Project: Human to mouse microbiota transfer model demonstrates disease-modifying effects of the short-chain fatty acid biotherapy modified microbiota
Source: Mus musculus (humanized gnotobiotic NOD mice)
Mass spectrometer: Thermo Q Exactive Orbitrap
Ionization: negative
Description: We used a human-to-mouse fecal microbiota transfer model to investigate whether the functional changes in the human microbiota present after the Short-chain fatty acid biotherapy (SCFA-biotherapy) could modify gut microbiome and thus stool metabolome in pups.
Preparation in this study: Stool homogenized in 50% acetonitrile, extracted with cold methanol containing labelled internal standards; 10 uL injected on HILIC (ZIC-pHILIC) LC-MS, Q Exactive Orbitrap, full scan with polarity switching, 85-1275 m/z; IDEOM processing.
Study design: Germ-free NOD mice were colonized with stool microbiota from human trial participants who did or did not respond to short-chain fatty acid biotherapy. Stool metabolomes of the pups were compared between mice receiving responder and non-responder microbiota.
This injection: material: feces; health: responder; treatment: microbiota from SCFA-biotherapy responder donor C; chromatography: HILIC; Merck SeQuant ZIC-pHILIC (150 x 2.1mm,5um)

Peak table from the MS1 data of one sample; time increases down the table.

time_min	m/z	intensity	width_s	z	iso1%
5.89	193.0507	4.2e5	18	-	-
5.89	150.0195	4.0e5	57	-	-
5.89	182.0822	3.8e5	40	-	-
5.89	351.0719	3.2e5	46	-	-
5.89	173.0818	2.7e5	32	-	-
5.89	152.0351	2.5e5	12	-	-
5.91	256.0648	1.1e6	8	-	-
5.91	255.0875	6.2e5	46	-	-
5.91	274.1296	3.2e5	38	-	-
5.91	257.1391	3.2e5	14	-	-
5.91	309.0615	2.6e5	22	-	-
5.91	407.1480	2.6e5	11	-	-
5.91	268.1186	2.6e5	7	-	-
5.92	287.0776	9.1e5	89	-	-
5.92	286.0927	5.7e5	45	-	-
5.92	181.0505	3.9e5	59	-	-
5.92	327.1074	3.7e5	26	-	-
5.92	199.0976	3.6e5	14	-	-
5.92	361.0929	3.6e5	25	-	-
5.92	172.0979	3.5e5	24	-	-
5.92	352.1038	3.1e5	49	-	-
5.92	381.2279	2.9e5	37	-	-
5.92	595.2430	2.8e5	12	-	-
5.92	237.0597	2.8e5	24	-	-
5.92	218.0465	2.7e5	19	-	-
5.92	376.1804	2.6e5	20	-	-
5.92	289.1919	2.6e5	34	-	-
5.92	203.0925	2.5e5	36	-	-
5.92	207.0861	2.5e5	22	-	-
5.94	198.0770	1.2e6	75	-	-
5.94	213.0769	7.5e5	109	-	-
5.94	259.0826	7.0e5	26	-	-
5.94	211.0612	6.5e5	36	-	-
5.94	393.0824	3.8e5	67	-	-
5.94	366.1186	3.6e5	36	-	-
5.94	150.0559	2.9e5	36	-	-
5.94	231.0872	2.9e5	36	-	-
5.94	143.0712	2.8e5	41	-	-
5.94	227.1383	2.6e5	16	-	-
5.96	237.0404	1.4e6	39	-	-
5.96	285.0597	7.0e5	39	-	-
5.96	169.0504	6.8e5	84	-	-
5.96	203.0560	6.6e5	44	-	-
5.96	201.1243	5.0e5	87	-	-
5.96	137.0607	4.5e5	77	-	-
5.96	259.1187	3.6e5	57	-	-
5.96	233.0929	3.2e5	24	-	-
5.96	164.0716	3.1e5	46	-	-
5.96	159.1025	2.9e5	19	-	-
5.96	191.0563	2.8e5	38	-	-
5.96	333.1915	2.7e5	43	-	-
5.97	215.0484	2.0e6	65	-	-
5.97	165.0555	1.4e6	44	-	-
5.97	212.0562	4.9e5	26	-	-
5.99	256.1185	1.7e6	95	-	-
5.99	315.1238	9.2e5	51	-	-
5.99	223.1086	5.0e5	77	-	-
6.00	144.0453	6.2e5	39	-	-
6.00	311.1029	3.4e5	17	-	-
6.00	247.0822	3.2e5	30	-	-
6.00	335.1253	3.1e5	16	-	-
6.02	149.0278	6.9e5	36	-	-
6.02	194.0469	5.5e5	60	-	-
6.02	189.0767	5.2e5	76	-	-
6.02	255.0663	5.1e5	70	-	-
6.02	340.1032	3.2e5	59	-	-
6.03	100.9855	2.1e6	148	-	-
6.06	254.0537	4.2e5	74	-	-
6.06	153.0192	2.6e5	51	-	-
6.08	170.0821	4.5e5	52	-	-
6.08	380.1340	3.9e5	79	-	-
6.08	188.0351	3.6e5	26	-	-
6.09	121.0294	1.8e6	50	-	-
6.09	220.0613	1.0e6	72	-	-
6.09	243.1242	9.7e5	45	-	-
6.11	270.0488	2.2e6	84	-	-
6.11	267.0298	1.3e6	79	-	-
6.15	231.1348	3.0e5	70	-	-
6.17	272.0772	2.8e5	62	-	-
6.21	282.0616	1.7e6	53	1	22
6.30	125.0355	9.8e5	89	-	-
6.32	305.1258	4.0e5	20	-	-
6.40	289.1110	1.2e6	6	-	-
6.40	303.0901	9.9e5	10	-	-
6.40	501.3220	8.2e5	10	1	38
6.40	343.2123	8.0e5	8	1	27
6.40	253.1080	5.1e5	5	-	-
6.40	261.1347	4.9e5	5	-	-
6.40	248.0927	4.7e5	8	-	-
6.40	349.1388	4.3e5	6	-	-
6.40	283.1555	3.5e5	6	-	-
6.40	291.1443	2.9e5	8	-	-
6.40	530.2780	2.6e5	12	-	-
6.41	256.0648	1.2e6	5	-	-
6.41	254.1030	1.1e6	7	-	-
6.41	295.6089	1.1e6	6	-	-
6.41	250.1572	1.0e6	8	2	34
6.41	540.2555	1.0e6	6	1	26
6.41	389.1927	9.4e5	9	1	21
6.41	208.0612	8.8e5	6	-	-
6.41	423.1767	8.0e5	8	1	21
6.41	359.2070	7.8e5	8	-	-
6.41	423.2744	7.7e5	8	-	-
6.41	307.0828	6.4e5	7	-	-
6.41	295.1298	5.9e5	8	-	-
6.41	381.1913	5.4e5	9	-	-
6.41	353.1716	5.1e5	8	-	-
6.41	194.0776	4.0e5	5	-	-
6.41	258.0824	4.0e5	7	-	-
6.41	637.3075	3.9e5	5	-	-
6.41	206.0821	2.9e5	8	-	-
6.41	393.1659	2.5e5	14	-	-
6.43	131.0712	1.1e6	6	-	-
6.43	242.0664	7.6e5	58	-	-
6.43	255.1235	5.4e5	12	-	-
6.43	263.0704	5.1e5	7	-	-
6.43	367.1505	3.3e5	7	-	-
6.43	164.0352	3.1e5	26	-	-
6.43	345.2278	2.9e5	9	-	-
6.43	257.1390	2.5e5	14	-	-
6.43	154.0508	2.5e5	38	-	-
6.43	427.2333	2.5e5	7	-	-
6.44	243.1141	2.1e6	12	2	31
6.44	237.1243	5.7e5	12	-	-
6.44	173.0453	5.4e5	64	-	-
6.44	269.1019	4.8e5	7	-	-
6.44	293.1507	3.4e5	10	-	-
6.46	161.0818	3.1e5	85	-	-
6.47	299.1489	3.8e5	19	-	-
6.50	176.0383	3.1e5	49	-	-
6.52	253.0505	2.4e6	77	-	-
6.52	188.0926	3.0e5	98	-	-
6.53	166.0539	6.3e5	58	-	-
6.55	228.0504	4.7e5	61	-	-
6.58	211.0722	2.8e5	105	-	-
6.62	353.0489	3.9e5	76	-	-
6.65	122.9674	3.8e5	100	-	-
6.70	166.9572	2.8e5	87	-	-
6.72	144.9753	1.0e6	139	-	-
6.75	108.9961	4.2e5	83	-	-
6.78	106.0409	1.1e6	6	-	-
6.96	172.0614	4.6e5	82	-	-
6.98	184.9678	3.9e5	53	-	-
7.02	106.0409	1.4e6	6	-	-
7.02	524.2998	5.0e5	38	1	31
7.02	191.0018	3.5e5	63	-	-
7.10	188.9392	3.5e5	51	-	-
7.16	113.0355	2.6e5	76	-	-
7.32	431.1191	3.4e5	45	-	-
7.33	94.9805	1.5e6	63	-	-
7.33	135.9708	1.0e6	17	-	-
7.35	87.0450	2.0e6	53	-	-
7.35	144.0665	3.1e5	88	-	-
7.36	166.0546	6.2e5	12	-	-
7.41	94.9804	1.6e6	9	-	-
7.41	281.1289	3.8e5	18	-	-
7.41	474.2598	2.5e5	27	-	-
7.45	482.2516	8.4e5	24	-	-
7.45	154.9807	4.8e5	20	-	-
7.47	315.0981	3.4e5	10	-	-
7.47	460.2437	3.0e5	18	-	-
7.47	299.0559	2.9e5	6	-	-
7.47	227.0713	2.5e5	8	-	-
7.50	293.1756	2.7e6	40	1	19
7.50	123.0562	3.1e5	34	-	-
7.50	228.2048	3.0e5	33	-	-
7.51	106.0408	1.7e6	9	-	-
7.51	143.1075	7.8e5	36	-	-
7.51	245.5642	6.1e5	8	-	-
7.51	536.2629	3.9e5	13	-	-
7.53	94.9804	1.5e6	6	-	-
7.53	487.3058	1.3e6	14	-	-
7.53	584.3553	9.4e5	6	1	38
7.53	112.9854	6.8e5	23	-	-
7.53	199.1701	5.1e5	24	-	-
7.53	489.3031	3.8e5	12	-	-
7.53	239.1400	3.4e5	26	-	-
7.54	330.1335	1.0e6	6	-	-
7.54	376.9968	9.5e5	31	-	-
7.54	258.0856	9.1e5	10	-	-
7.54	581.2774	6.9e5	4	-	-
7.54	157.1232	3.9e5	46	-	-
7.56	157.0868	2.2e6	12	-	-
7.56	678.4982	1.6e6	5	-	-
7.56	272.0924	1.2e6	5	-	-
7.56	499.3057	8.2e5	4	-	-
7.56	125.8994	7.7e5	5	-	-
7.56	327.0512	7.3e5	4	-	-
7.57	318.1427	2.3e6	8	-	-
7.57	298.1329	2.2e6	5	-	-
7.57	317.6407	2.1e6	9	-	-
7.57	406.2668	1.7e6	5	-	-
7.57	123.9018	1.6e6	5	-	-
7.57	462.2986	1.6e6	5	-	-
7.57	941.5105	1.6e6	5	1	43
7.57	116.9343	1.5e6	11	-	-
7.57	331.6236	1.5e6	5	-	-
7.57	409.2226	1.5e6	4	-	-
7.57	385.2336	1.2e6	5	-	-
7.57	170.9754	1.2e6	6	-	-
7.57	329.2331	1.0e6	4	-	-
7.57	229.1556	9.0e5	4	-	-
7.57	265.0380	7.4e5	5	-	-
7.57	234.6110	5.7e5	5	-	-
7.59	240.0748	9.6e5	5	-	-
7.60	195.0858	2.8e6	9	-	-
7.60	349.1398	2.8e6	6	-	-
7.60	556.3247	2.1e6	9	-	-
7.60	154.0871	1.7e6	6	-	-
7.62	141.0192	2.8e6	7	-	-
7.62	308.1137	2.6e6	9	-	-
7.62	235.0279	2.4e6	11	-	-
7.62	485.2212	2.3e6	9	-	-
7.62	349.0920	2.2e6	6	-	-
7.62	384.5960	2.2e6	7	-	-
7.62	294.6013	2.0e6	4	-	-
7.62	218.0465	1.9e6	7	-	-
7.62	403.0968	1.8e6	5	-	-
7.62	389.1641	1.7e6	6	-	-
7.62	309.0974	1.5e6	6	-	-
7.62	494.6961	1.5e6	5	-	-
7.63	353.0875	2.9e6	7	-	-
7.63	272.0627	2.7e6	18	-	-
7.63	355.1028	2.7e6	7	-	-
7.63	212.0925	2.6e6	8	-	-
7.63	278.1028	2.6e6	6	-	-
7.63	255.0510	2.5e6	10	-	-
7.63	124.0403	2.4e6	12	-	-
7.63	209.0458	2.4e6	9	-	-
7.63	153.0557	2.4e6	9	-	-
7.63	260.0580	2.3e6	6	-	-
7.63	421.1601	2.2e6	9	-	-
7.63	299.0761	2.2e6	8	-	-
7.63	348.1088	2.1e6	6	-	-
7.63	189.0767	2.1e6	7	-	-
7.63	230.0756	2.1e6	9	-	-
7.63	301.0560	2.0e6	10	-	-
7.63	237.0772	1.8e6	9	-	-
7.63	409.5858	1.8e6	7	-	-
7.63	216.0778	1.7e6	6	-	-
7.63	609.1447	1.7e6	31	-	-
7.63	298.0931	1.6e6	10	-	-
7.63	157.0505	1.6e6	10	-	-
7.63	183.0298	1.5e6	9	-	-
7.63	322.1296	1.5e6	5	-	-
7.63	340.1040	1.4e6	7	-	-
7.63	174.0973	1.4e6	6	-	-
7.63	187.0974	1.4e6	8	-	-
7.63	296.0775	1.3e6	9	-	-
7.65	353.1717	2.8e6	7	-	-
7.65	467.1655	2.8e6	6	-	-
7.65	227.1039	2.8e6	7	-	-
7.65	312.1086	2.7e6	7	-	-
7.65	301.1194	2.6e6	6	-	-
7.65	262.0724	2.6e6	5	-	-
7.65	293.1506	2.5e6	6	-	-
7.65	256.0647	2.5e6	8	-	-
7.65	466.2932	2.4e6	6	-	-
7.65	139.0400	2.4e6	8	-	-
7.65	143.0349	2.4e6	7	-	-
7.65	255.1235	2.4e6	5	-	-
7.65	150.9890	2.4e6	7	-	-
7.65	255.0873	2.4e6	9	-	-
7.65	261.1349	2.4e6	9	-	-
7.65	321.1103	2.4e6	6	-	-
7.65	204.0912	2.3e6	7	-	-
7.65	334.0933	2.3e6	10	-	-
7.65	350.1244	2.3e6	5	-	-
7.65	181.0982	2.3e6	5	-	-
7.65	377.1962	2.3e6	5	-	-
7.65	225.0876	2.2e6	9	-	-
7.65	366.1189	2.2e6	7	-	-
7.65	276.0874	2.2e6	7	-	-
7.65	478.2933	2.2e6	5	-	-
7.65	244.0824	2.2e6	33	-	-
7.65	381.2278	2.2e6	5	-	-
7.65	149.0720	2.2e6	4	-	-
7.65	381.1915	2.1e6	6	-	-
7.65	350.0880	2.1e6	15	-	-
7.65	167.0712	2.1e6	7	-	-
7.65	320.1132	2.1e6	7	-	-
7.65	352.1040	2.1e6	9	-	-
7.65	281.1390	2.1e6	8	-	-
7.65	134.0471	2.1e6	6	-	-
7.65	183.0662	2.1e6	9	-	-
7.65	277.0716	2.0e6	14	-	-
7.65	283.0825	2.0e6	11	-	-
7.65	410.2297	1.9e6	5	-	-
7.65	249.6513	1.9e6	8	-	-
7.65	236.0918	1.9e6	7	-	-
7.65	273.0990	1.9e6	6	-	-
7.65	145.0505	1.9e6	19	-	-
7.65	265.0715	1.8e6	8	-	-
7.65	336.1088	1.8e6	12	-	-
7.65	274.0389	1.8e6	7	-	-
7.65	274.0742	1.8e6	7	-	-
7.65	214.1083	1.7e6	10	-	-
7.65	230.1034	1.7e6	6	-	-
7.65	272.1358	1.7e6	9	-	-
7.65	301.0923	1.6e6	7	-	-
7.65	323.1612	1.6e6	5	-	-
7.65	293.0667	1.3e6	7	-	-
7.65	279.0518	1.3e6	8	-	-
7.65	207.0664	1.3e6	9	-	-
7.65	141.0556	1.3e6	10	-	-
7.65	528.2622	1.2e6	9	-	-
7.66	128.0352	2.9e6	6	-	-
7.66	304.0834	2.8e6	5	-	-
7.66	197.0927	2.8e6	5	-	-
7.66	305.0877	2.8e6	9	-	-
7.66	222.0772	2.7e6	9	-	-
7.66	367.2120	2.7e6	9	-	-
7.66	192.0667	2.7e6	5	-	-
7.66	115.0400	2.7e6	7	-	-
7.66	393.1934	2.6e6	8	-	-
7.66	377.0875	2.6e6	7	-	-
7.66	194.0478	2.6e6	7	-	-
7.66	203.0833	2.6e6	8	-	-
7.66	316.6347	2.6e6	14	-	-
7.66	363.1798	2.5e6	3	-	-
7.66	201.0769	2.5e6	9	-	-
7.66	300.1087	2.5e6	8	-	-
7.66	337.0921	2.4e6	8	-	-
7.66	475.1298	2.4e6	7	-	-
7.66	303.6072	2.3e6	6	-	-
7.66	328.1023	2.3e6	7	-	-
7.66	91.0552	2.2e6	6	-	-
7.66	195.0767	2.2e6	7	-	-
7.66	349.2017	2.2e6	8	-	-
7.66	343.1013	2.2e6	12	-	-
7.66	172.0982	2.1e6	5	-	-
7.66	393.1663	2.1e6	8	-	-
7.66	170.0458	2.1e6	7	-	-
7.66	197.0822	2.0e6	6	-	-
7.66	364.1038	2.0e6	11	-	-
7.66	376.1035	2.0e6	10	-	-
7.66	396.1287	2.0e6	5	-	-
7.66	547.2771	2.0e6	4	-	-
7.66	215.0928	1.9e6	6	-	-
7.66	299.1498	1.9e6	6	-	-
7.66	231.1349	1.9e6	8	-	-
7.66	182.0823	1.9e6	8	-	-
7.66	295.1299	1.9e6	8	-	-
7.66	154.0509	1.9e6	7	-	-
7.66	235.0613	1.9e6	9	-	-
7.66	427.1296	1.9e6	6	-	-
7.66	196.5956	1.8e6	5	-	-
7.66	246.0440	1.8e6	7	-	-
7.66	261.1132	1.7e6	5	-	-
7.66	421.2593	1.7e6	9	-	-
7.66	313.0923	1.7e6	9	-	-
7.66	351.2175	1.7e6	9	-	-
7.66	201.1140	1.7e6	8	-	-
7.66	351.0390	1.7e6	7	-	-
7.66	281.1149	1.7e6	5	-	-
7.66	367.1030	1.6e6	8	-	-
7.66	401.2176	1.6e6	6	-	-
7.66	219.0872	1.5e6	10	-	-
7.66	233.0928	1.5e6	7	-	-
7.66	137.0242	1.5e6	13	-	-
7.66	310.1294	1.4e6	5	-	-
7.66	280.1184	1.4e6	8	-	-
7.66	293.1327	1.4e6	6	-	-
7.66	266.1036	1.4e6	6	-	-
7.66	342.1186	1.2e6	10	-	-
7.66	213.0870	1.2e6	11	-	-
7.68	225.0769	2.8e6	9	-	-
7.68	282.0977	2.7e6	10	-	-
7.68	266.0669	2.7e6	8	-	-
7.68	170.0821	2.7e6	7	-	-
7.68	247.1187	2.6e6	12	-	-
7.68	450.2242	2.5e6	7	-	-
7.68	257.1476	2.5e6	8	-	-
7.68	247.0823	2.5e6	9	-	-
7.68	339.1564	2.4e6	8	-	-
7.68	281.0660	2.3e6	7	-	-
7.68	318.0662	2.3e6	11	-	-
7.68	208.0615	2.2e6	10	-	-
7.68	182.0457	2.2e6	5	-	-
7.68	303.0720	2.2e6	9	-	-
7.68	159.0297	2.1e6	9	-	-
7.68	235.0819	2.1e6	8	-	-
7.68	289.1655	2.0e6	21	-	-
7.68	171.0662	2.0e6	10	-	-
7.68	261.0879	2.0e6	5	-	-
7.68	217.1081	2.0e6	10	-	-
7.68	200.0563	1.9e6	9	-	-
7.68	379.1026	1.9e6	11	-	-
7.68	161.0455	1.8e6	5	-	-
7.68	263.1293	1.8e6	7	-	-
7.68	167.0348	1.7e6	8	-	-
7.68	195.0326	1.6e6	9	-	-
7.68	123.0450	1.6e6	10	-	-
7.68	210.0407	1.6e6	7	-	-
7.68	283.0955	1.5e6	10	-	-
7.68	219.1234	1.5e6	16	-	-
7.68	365.1360	1.4e6	10	-	-
7.68	226.1084	1.3e6	5	-	-
7.68	338.1237	1.3e6	9	-	-
7.68	279.0868	1.2e6	5	-	-
